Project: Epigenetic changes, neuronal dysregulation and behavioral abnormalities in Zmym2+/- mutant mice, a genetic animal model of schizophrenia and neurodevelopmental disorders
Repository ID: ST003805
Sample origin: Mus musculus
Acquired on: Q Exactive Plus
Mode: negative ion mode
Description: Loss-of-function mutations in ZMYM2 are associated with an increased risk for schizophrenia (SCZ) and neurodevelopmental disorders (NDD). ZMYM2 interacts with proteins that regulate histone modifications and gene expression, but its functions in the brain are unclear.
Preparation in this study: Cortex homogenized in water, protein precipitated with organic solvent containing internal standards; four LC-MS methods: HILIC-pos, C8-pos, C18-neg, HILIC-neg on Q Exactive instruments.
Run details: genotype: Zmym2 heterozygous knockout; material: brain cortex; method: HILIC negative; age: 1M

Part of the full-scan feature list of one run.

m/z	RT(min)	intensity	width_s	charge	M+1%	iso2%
95.997	1.99	3.2e5	3	-	-	-
99.006	1.99	1.7e5	9	-	-	-
276.943	2.00	1.4e5	19	-	-	-
113.022	2.00	1.1e5	16	-	-	-
182.012	2.00	1.0e5	14	-	-	-
111.020	2.01	2.4e5	6	-	-	-
136.937	2.01	1.2e5	9	-	-	-
254.961	2.01	1.6e5	32	-	-	-
125.047	2.02	1.6e5	3	-	-	-
77.970	2.02	1.0e5	6	-	-	-
71.014	2.02	6.3e5	2	-	-	-
123.057	2.02	2.6e5	4	1	9	-
122.976	2.03	1.2e5	7	-	-	-
85.030	2.05	3.1e5	3	-	-	-
108.996	2.05	1.2e6	4	-	-	-
95.997	2.05	3.8e5	2	-	-	-
123.012	2.05	2.6e5	4	-	-	-
100.934	2.05	2.4e5	2	-	-	-
90.986	2.05	6.6e5	3	-	-	-
71.014	2.05	6.5e5	2	-	-	-
95.997	2.06	3.4e5	4	-	-	-
143.992	2.06	1.2e5	19	-	-	-
163.061	2.07	4.6e5	13	1	9	-
257.090	2.07	1.8e5	8	1	12	-
131.035	2.07	1.4e5	7	-	-	-
217.049	2.07	1.3e5	13	-	-	-
75.009	2.07	1.1e5	1	-	-	-
100.934	2.08	2.2e5	1	-	-	-
146.966	2.08	8.8e5	27	-	-	-
101.024	2.08	1.3e6	23	-	-	-
94.981	2.08	8.1e5	20	-	-	-
71.014	2.08	7.0e5	1	-	-	-
119.035	2.08	4.5e5	42	-	-	-
209.067	2.08	3.0e5	19	-	-	-
305.082	2.08	2.8e5	5	-	-	-
253.093	2.08	2.8e5	15	-	-	-
123.012	2.08	2.5e5	2	-	-	-
116.973	2.08	1.4e5	19	-	-	-
75.009	2.08	1.2e5	1	-	-	-
245.044	2.09	2.1e5	12	-	-	-
126.003	2.09	1.2e5	66	-	-	-
272.063	2.09	1.2e5	12	-	-	-
73.030	2.10	4.0e5	2	-	-	-
123.057	2.10	2.4e5	14	-	-	-
127.015	2.10	1.3e5	35	-	-	-
75.009	2.10	1.3e5	3	-	-	-
108.996	2.10	9.1e5	2	-	-	-
123.012	2.10	2.2e5	3	-	-	-
136.937	2.11	1.5e5	8	-	-	-
151.040	2.12	3.1e5	8	1	10	-
161.046	2.12	1.1e5	24	-	-	-
97.988	2.13	9.9e5	2	-	-	-
108.996	2.15	9.5e5	1	-	-	-
91.030	2.15	1.1e5	1	-	-	-
169.041	2.16	1.0e5	4	-	-	-
73.030	2.16	3.7e5	6	1	6	-
226.063	2.16	2.1e5	4	1	15	-
71.014	2.17	7.1e5	5	-	-	-
143.035	2.17	1.7e5	24	-	-	-
91.030	2.17	1.1e5	1	-	-	-
95.014	2.17	1.1e5	8	-	-	-
134.047	2.18	1.1e6	2	-	-	-
85.030	2.18	3.3e5	14	-	-	-
97.004	2.18	2.0e5	2	-	-	-
346.064	2.18	1.9e5	9	-	-	-
116.035	2.18	1.3e5	28	-	-	-
109.041	2.18	8.0e5	6	-	-	-
110.036	2.18	2.5e5	10	-	-	-
114.031	2.18	2.1e5	2	-	-	-
215.033	2.18	2.0e5	16	-	-	-
324.082	2.19	1.1e5	10	-	-	-
243.082	2.19	3.8e5	9	1	9	-
179.056	2.19	2.6e5	14	-	-	-
152.047	2.19	2.4e5	9	-	-	-
122.976	2.19	1.4e5	10	-	-	-
75.009	2.20	1.1e5	2	-	-	-
157.037	2.20	8.2e5	7	-	-	-
97.988	2.21	9.7e5	3	-	-	-
114.031	2.21	2.8e5	2	-	-	-
89.024	2.21	1.3e6	20	-	-	-
108.996	2.21	8.0e5	3	-	-	-
97.004	2.21	2.6e5	3	-	-	-
95.997	2.22	3.3e5	3	-	-	-
76.970	2.22	1.4e6	2	-	-	-
81.046	2.22	1.3e5	9	-	-	-
123.012	2.22	1.8e5	6	-	-	-
73.030	2.23	3.3e5	4	-	-	-
114.031	2.24	2.5e5	3	-	-	-
101.024	2.24	8.9e5	3	-	-	-
302.073	2.24	7.9e5	12	-	-	-
113.024	2.24	6.7e5	9	-	-	-
109.041	2.25	6.7e5	3	-	-	-
239.078	2.25	5.0e5	12	1	10	-
275.054	2.25	4.4e5	13	1	11	35
141.017	2.25	1.3e6	121	-	-	-
71.014	2.25	6.0e5	2	-	-	-
149.046	2.25	5.3e5	13	-	-	-
95.997	2.25	3.8e5	3	-	-	-
97.004	2.25	2.3e5	2	-	-	-
202.986	2.25	1.1e5	44	-	-	-
131.035	2.27	2.8e5	15	-	-	-
221.067	2.27	1.2e5	11	-	-	-
97.988	2.27	1.1e6	5	-	-	-
108.996	2.27	7.8e5	3	-	-	-
155.010	2.28	1.3e6	34	-	-	-
90.986	2.28	4.7e5	4	-	-	-
73.030	2.28	3.5e5	5	-	-	-
136.937	2.28	1.6e5	11	-	-	-
101.024	2.30	6.2e5	2	-	-	-
182.012	2.30	1.3e5	11	-	-	-
116.072	2.30	1.2e5	20	-	-	-
127.015	2.30	1.2e5	13	-	-	-
126.003	2.32	1.2e5	5	-	-	-
95.997	2.33	3.6e5	3	-	-	-
75.009	2.33	1.3e5	12	-	-	-
90.986	2.33	4.4e5	17	-	-	-
328.040	2.33	1.2e5	6	-	-	-
175.035	2.33	1.1e5	6	-	-	-
173.958	2.33	7.5e5	28	-	-	-
182.013	2.34	1.2e5	6	-	-	-
94.981	2.35	7.6e5	8	-	-	-
76.970	2.36	1.4e6	1	-	-	-
95.997	2.36	3.5e5	2	-	-	-
183.041	2.36	1.1e5	7	-	-	-
99.006	2.36	1.1e5	8	-	-	-
97.988	2.37	1.0e6	2	-	-	-
123.057	2.37	2.3e5	9	1	9	-
153.031	2.37	9.4e5	7	-	-	-
73.030	2.39	3.0e5	4	-	-	-
182.013	2.39	1.2e5	5	-	-	-
97.988	2.39	1.0e6	1	-	-	-
173.958	2.39	7.8e5	6	-	-	-
136.937	2.40	1.5e5	2	-	-	-
105.046	2.40	1.0e5	34	-	-	-
188.971	2.40	3.8e5	48	-	-	-
95.997	2.41	3.7e5	2	-	-	-
182.029	2.41	1.2e5	47	-	-	-
97.988	2.41	1.1e6	6	1	5	-
267.036	2.41	1.8e5	47	-	-	-
127.015	2.41	1.2e5	8	-	-	-
305.082	2.43	2.2e5	6	1	24	-
182.013	2.43	1.1e5	4	-	-	-
76.970	2.44	1.4e6	4	-	-	-
75.009	2.44	1.0e5	2	-	-	-
130.087	2.44	3.1e5	2	-	-	-
100.934	2.44	1.9e5	2	-	-	-
175.035	2.44	1.2e5	5	-	-	-
121.030	2.45	1.0e6	6	1	9	-
299.063	2.45	1.6e5	48	-	-	-
129.020	2.45	1.6e5	7	-	-	-
73.030	2.46	3.2e5	3	-	-	-
182.013	2.46	1.2e5	4	-	-	-
98.025	2.46	1.2e5	15	-	-	-
108.996	2.47	8.1e5	14	-	-	-
236.106	2.47	2.0e5	7	1	13	-
221.155	2.47	1.9e5	10	1	17	-
94.981	2.47	7.0e5	7	-	-	-
73.030	2.47	3.1e5	2	-	-	-
285.047	2.48	7.0e5	47	-	-	-
173.958	2.48	6.8e5	1	-	-	-
293.176	2.48	4.9e5	8	1	21	-
175.051	2.48	1.1e5	16	-	-	-
75.009	2.48	1.1e5	2	-	-	-
176.043	2.48	9.3e5	55	1	16	-
748.532	2.48	1.9e5	4	1	48	-
746.516	2.49	6.2e5	4	1	45	-
738.511	2.49	1.6e5	5	1	54	-
136.937	2.49	1.6e5	5	-	-	-
73.030	2.50	3.1e5	1	-	-	-
722.516	2.50	2.9e5	4	1	41	-
95.997	2.51	3.2e5	1	-	-	-
170.960	2.51	2.2e5	52	-	-	-
175.035	2.51	1.1e5	7	-	-	-
742.542	2.51	1.0e5	4	-	-	-
73.030	2.51	3.0e5	2	-	-	-
726.547	2.51	1.4e5	3	1	47	-
716.527	2.52	1.4e5	4	1	38	-
341.110	2.52	1.2e6	11	1	13	-
404.105	2.52	8.1e5	5	1	12	4
377.086	2.52	5.1e5	7	1	15	33
253.021	2.52	4.2e5	47	-	-	-
95.997	2.52	3.2e5	2	-	-	-
246.941	2.52	3.1e5	27	-	-	-
700.532	2.52	1.9e5	4	1	44	12
136.937	2.52	1.8e5	2	-	-	-
123.057	2.53	1.8e5	4	-	-	-
187.973	2.54	5.1e5	50	-	-	-
174.962	2.54	1.6e5	25	-	-	-
232.925	2.55	1.3e6	11	-	-	-
146.966	2.55	9.5e5	8	-	-	-
94.981	2.55	8.2e5	11	-	-	-
131.091	2.56	7.9e5	4	-	-	-
292.892	2.56	4.1e5	8	-	-	-
95.997	2.56	3.1e5	3	-	-	-
123.012	2.56	1.4e5	16	-	-	-
158.119	2.56	1.1e5	8	-	-	-
97.988	2.56	9.6e5	2	-	-	-
174.955	2.56	7.0e5	28	-	-	-
233.925	2.56	2.1e5	10	-	-	-
155.947	2.57	1.1e6	47	-	-	-
173.958	2.57	9.7e5	12	-	-	-
156.944	2.57	7.1e5	46	-	-	-
89.024	2.57	6.0e5	6	-	-	-
234.922	2.57	1.4e5	11	-	-	-
254.961	2.58	1.9e5	7	-	-	-
276.943	2.58	1.4e5	7	-	-	-
75.009	2.58	1.1e5	5	-	-	-
175.051	2.58	1.1e5	4	-	-	-
127.015	2.58	1.2e5	6	-	-	-
193.054	2.58	5.3e5	53	-	-	-
73.030	2.58	3.0e5	4	-	-	-
136.937	2.58	1.9e5	3	-	-	-
156.952	2.58	1.4e5	29	-	-	-
97.988	2.61	8.8e5	3	-	-	-
146.082	2.61	8.0e5	3	-	-	-
87.009	2.61	7.1e5	2	-	-	-
261.059	2.62	1.0e5	9	-	-	-
90.986	2.62	3.8e5	6	-	-	-
136.937	2.62	1.7e5	5	-	-	-
95.997	2.63	3.4e5	3	-	-	-
87.009	2.63	1.1e6	1	-	-	-
125.025	2.63	4.8e5	2	-	-	-
130.082	2.64	3.7e5	2	-	-	-
123.057	2.64	1.8e5	20	-	-	-
188.021	2.64	1.8e5	11	-	-	-
130.079	2.64	1.2e5	4	-	-	-
131.093	2.64	1.1e5	2	-	-	-
130.094	2.65	2.0e5	7	-	-	-
416.271	2.65	1.1e5	11	-	-	-
76.970	2.65	1.2e6	6	-	-	-
179.046	2.65	4.6e5	6	-	-	-
122.976	2.65	3.0e5	11	-	-	-
131.085	2.65	2.4e5	6	-	-	-
202.054	2.65	1.3e5	37	-	-	-
182.012	2.65	1.1e5	3	-	-	-
71.014	2.66	2.8e5	6	-	-	-
97.029	2.66	2.4e5	2	-	-	-
175.035	2.66	1.1e5	1	-	-	-
212.091	2.66	4.6e5	6	1	13	-
445.132	2.66	1.5e5	5	-	-	-
116.929	2.66	1.1e5	16	-	-	-
97.988	2.67	8.8e5	3	-	-	-
94.981	2.67	6.4e5	1	-	-	-
179.044	2.67	2.0e5	5	-	-	-
179.069	2.67	1.2e5	2	-	-	-
99.009	2.67	7.8e5	3	-	-	-
310.151	2.68	7.0e5	5	1	12	-
128.072	2.68	1.5e5	7	-	-	-
126.056	2.68	1.2e5	5	-	-	-
289.073	2.68	1.2e5	8	-	-	-
283.139	2.68	1.6e5	4	-	-	-
97.029	2.69	4.0e5	6	-	-	-
73.030	2.69	3.9e5	6	-	-	-
166.029	2.69	2.6e5	6	-	-	-
152.044	2.69	2.4e5	8	-	-	-
132.094	2.69	1.1e5	7	-	-	-
215.033	2.69	7.6e5	8	1	10	44
75.009	2.69	2.4e5	3	-	-	-
88.012	2.69	1.2e5	2	-	-	-
178.044	2.70	1.1e5	5	-	-	-
73.029	2.70	4.3e5	2	-	-	-
179.067	2.70	4.1e5	8	-	-	-
95.014	2.70	1.4e5	3	-	-	-
179.048	2.71	7.7e5	5	-	-	-
83.014	2.71	2.3e5	9	-	-	-
143.035	2.71	2.7e5	6	-	-	-
163.050	2.71	1.5e5	9	-	-	-
397.227	2.71	1.1e5	3	-	-	-
177.040	2.72	9.6e5	30	-	-	-
71.014	2.72	3.6e5	4	-	-	-
179.287	2.72	2.6e5	9	-	-	-
179.291	2.72	1.6e5	9	-	-	-
359.120	2.72	3.1e5	5	-	-	-
126.028	2.72	1.6e5	7	-	-	-
159.030	2.73	1.1e6	10	-	-	-
101.024	2.73	7.8e5	11	-	-	-
436.166	2.73	6.8e5	7	1	14	-
94.981	2.73	5.5e5	2	-	-	-
113.025	2.73	4.3e5	10	-	-	-
75.009	2.73	2.2e5	5	-	-	-
97.988	2.73	1.0e6	4	-	-	-
221.013	2.73	9.6e5	9	-	-	-
178.824	2.73	4.4e5	9	-	-	-
382.136	2.73	2.0e5	11	-	-	-
284.111	2.73	1.4e5	9	-	-	-
141.020	2.74	1.4e6	8	-	-	-
99.009	2.74	1.2e6	8	1	6	-
85.030	2.74	6.4e5	9	-	-	-
73.029	2.74	4.3e5	1	-	-	-
299.088	2.74	4.1e5	14	-	-	-
129.020	2.74	3.8e5	9	-	-	-
472.179	2.74	3.4e5	6	1	28	-
116.035	2.74	2.6e5	18	-	-	-
589.217	2.74	2.1e5	4	-	-	-
165.034	2.74	2.0e5	17	-	-	-
225.062	2.74	1.7e5	9	-	-	-
366.110	2.74	3.3e5	6	-	-	-
265.103	2.74	3.0e5	14	-	-	-
122.976	2.74	2.6e5	4	-	-	-
241.092	2.75	7.5e5	16	-	-	-
353.201	2.75	2.1e5	2	-	-	-
459.295	2.75	3.0e5	3	1	23	-
337.206	2.75	2.0e5	2	-	-	-
241.082	2.75	1.6e5	4	-	-	-
111.009	2.75	1.5e5	9	-	-	-
452.140	2.75	1.4e5	6	-	-	-
142.023	2.75	1.1e5	3	-	-	-
76.970	2.75	7.6e5	6	-	-	-
95.014	2.75	1.4e5	4	-	-	-
97.988	2.76	1.0e6	2	-	-	-
73.029	2.76	3.6e5	2	-	-	-
71.014	2.76	3.6e5	5	-	-	-
513.205	2.76	1.2e5	4	-	-	-
449.292	2.76	1.1e5	17	-	-	-
228.161	2.76	1.0e5	30	-	-	-
321.211	2.77	1.1e5	2	-	-	-
323.190	2.77	1.1e5	4	-	-	-
179.069	2.77	1.3e5	2	-	-	-
179.063	2.78	5.9e5	9	-	-	-
105.019	2.78	1.9e5	22	-	-	-
310.126	2.78	2.4e5	7	-	-	-
179.050	2.79	5.6e5	2	-	-	-
747.521	2.79	5.2e5	3	1	55	-
73.030	2.79	3.8e5	3	-	-	-
309.175	2.79	2.7e5	3	-	-	-
131.059	2.79	2.1e5	11	-	-	-
179.048	2.79	5.5e5	4	-	-	-
528.310	2.80	1.0e6	4	1	31	6
464.316	2.80	5.7e5	4	1	22	-
293.180	2.80	6.7e5	3	-	-	-
462.300	2.81	6.7e5	4	1	26	-
182.029	2.81	1.1e5	3	-	-	-
89.037	2.82	2.6e5	8	-	-	-
79.957	2.82	1.1e5	1	-	-	-
299.109	2.82	8.6e5	4	1	14	35
436.284	2.82	6.1e5	5	-	-	-
279.164	2.82	2.1e5	2	-	-	-
97.028	2.83	2.2e5	8	-	-	-
75.009	2.83	1.7e5	4	-	-	-
131.066	2.83	6.9e5	2	-	-	-
73.029	2.83	2.7e5	1	-	-	-
96.960	2.83	2.1e5	2	-	-	-
333.070	2.83	1.8e5	4	1	24	77
437.287	2.83	1.7e5	4	-	-	-
434.238	2.83	1.3e5	3	-	-	-
390.269	2.84	2.1e5	4	1	33	-
476.279	2.84	1.6e5	4	1	35	-
264.729	2.84	1.4e5	3	-	-	-
263.132	2.84	5.4e5	4	1	17	49
410.238	2.84	4.6e5	3	-	-	-
101.024	2.84	2.7e5	10	-	-	-
283.030	2.84	2.2e5	9	-	-	-
182.012	2.84	1.4e5	9	-	-	-
79.957	2.84	1.2e5	2	-	-	-
392.202	2.85	2.4e5	8	1	19	-
96.960	2.85	1.6e5	2	-	-	-
168.990	2.85	1.2e5	3	-	-	-
388.253	2.85	3.3e5	3	1	36	-
261.132	2.85	2.9e5	6	-	-	-
418.200	2.85	2.8e5	3	-	-	-
450.263	2.85	1.5e5	3	-	-	-
170.044	2.85	1.2e5	11	-	-	-
280.131	2.85	1.2e5	3	-	-	-
364.232	2.86	4.7e5	13	-	-	-
73.030	2.86	2.9e5	5	-	-	-
411.241	2.86	1.3e5	2	-	-	-
362.238	2.86	4.0e5	3	1	21	-
430.149	2.86	1.3e5	9	-	-	-
279.127	2.86	9.4e5	4	-	-	-
95.997	2.86	4.0e5	13	-	-	-
94.981	2.87	4.8e5	3	-	-	-
149.995	2.87	2.8e5	15	-	-	-
250.145	2.87	1.7e5	2	-	-	-
305.216	2.87	1.0e5	3	-	-	-
97.988	2.88	1.1e6	6	-	-	-
76.970	2.88	9.6e5	3	-	-	-
95.997	2.88	4.1e5	1	-	-	-
99.009	2.88	1.9e5	1	-	-	-
365.236	2.88	1.1e5	3	-	-	-
451.284	2.88	2.9e5	4	-	-	-
293.107	2.88	1.9e5	4	-	-	-
182.013	2.88	1.3e5	4	-	-	-
436.293	2.89	2.1e5	2	-	-	-
582.377	2.89	1.0e5	8	-	-	-
130.087	2.89	6.3e5	2	-	-	-
108.996	2.89	5.1e5	17	-	-	-
158.912	2.89	7.9e5	155	-	-	-
98.025	2.89	1.6e5	16	-	-	-
390.255	2.89	1.3e5	20	-	-	-
435.289	2.90	8.1e5	4	-	-	-
75.009	2.90	1.3e5	4	-	-	-
116.067	2.90	1.1e5	2	-	-	-
76.970	2.90	1.2e6	2	-	-	-
339.201	2.90	5.6e5	4	1	28	-
291.200	2.90	1.1e5	4	-	-	-
449.268	2.91	1.6e5	4	-	-	-
118.993	2.91	2.4e5	14	-	-	-
174.059	2.91	1.6e5	21	-	-	-
423.252	2.92	3.8e5	3	1	22	-
433.274	2.92	2.2e5	4	1	35	-
